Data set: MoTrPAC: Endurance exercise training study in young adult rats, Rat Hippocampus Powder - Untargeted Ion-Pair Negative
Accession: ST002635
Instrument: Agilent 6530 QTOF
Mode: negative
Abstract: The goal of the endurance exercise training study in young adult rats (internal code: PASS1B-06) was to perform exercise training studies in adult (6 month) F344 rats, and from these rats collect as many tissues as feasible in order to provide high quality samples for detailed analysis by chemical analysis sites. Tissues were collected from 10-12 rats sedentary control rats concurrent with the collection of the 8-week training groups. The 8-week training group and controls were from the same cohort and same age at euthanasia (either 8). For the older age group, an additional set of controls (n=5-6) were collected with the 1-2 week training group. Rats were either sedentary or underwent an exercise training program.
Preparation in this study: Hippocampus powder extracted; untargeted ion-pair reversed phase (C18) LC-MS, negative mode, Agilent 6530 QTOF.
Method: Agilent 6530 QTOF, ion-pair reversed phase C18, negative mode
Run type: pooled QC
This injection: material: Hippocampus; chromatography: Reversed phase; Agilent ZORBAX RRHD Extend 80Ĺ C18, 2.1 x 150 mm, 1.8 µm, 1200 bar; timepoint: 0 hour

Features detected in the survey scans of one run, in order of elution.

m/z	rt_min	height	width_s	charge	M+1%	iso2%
171.139	14.05	2.3e3	5	-	-	-
1173.057	14.05	1.9e3	8	-	-	-
1035.053	14.05	1.6e3	7	-	-	-
1023.042	14.05	1.6e3	12	-	-	-
1114.059	14.05	1.4e3	6	-	-	-
961.043	14.05	1.4e3	11	-	-	-
995.042	14.05	1.4e3	12	-	-	-
1122.057	14.05	1.3e3	4	-	-	-
989.045	14.05	1.3e3	16	-	-	-
477.952	14.05	1.2e3	16	-	-	-
1007.039	14.05	1.2e3	10	-	-	-
1092.062	14.05	1.2e3	4	-	-	-
991.043	14.05	1.1e3	5	-	-	-
390.311	14.05	1.0e3	6	-	-	-
572.310	14.07	2.3e3	20	1	52	-
1193.059	14.07	2.1e3	13	-	-	-
1135.056	14.07	2.0e3	12	-	-	-
1131.052	14.07	2.0e3	11	-	-	-
1075.048	14.07	1.8e3	14	-	-	-
1155.051	14.07	1.8e3	15	-	-	-
1078.053	14.07	1.7e3	10	-	-	-
1101.048	14.07	1.7e3	14	-	-	-
1129.047	14.07	1.7e3	7	-	-	-
1072.057	14.07	1.6e3	9	-	-	-
1031.053	14.07	1.6e3	16	1	92	-
1027.039	14.07	1.6e3	14	1	87	-
1068.046	14.07	1.5e3	6	-	-	-
1019.035	14.07	1.5e3	8	-	-	-
1096.054	14.07	1.4e3	11	-	-	-
1140.059	14.07	1.4e3	6	-	-	-
1176.070	14.07	1.4e3	6	-	-	-
979.045	14.07	1.4e3	13	-	-	-
1015.045	14.07	1.3e3	18	-	-	-
1004.044	14.07	1.2e3	8	-	-	-
923.036	14.07	1.1e3	10	1	85	98
744.030	14.07	1.1e3	4	-	-	-
974.051	14.07	1.0e3	5	-	-	-
1189.063	14.09	2.4e3	13	-	-	-
1151.063	14.09	2.3e3	4	1	57	95
1197.055	14.09	2.2e3	20	-	-	-
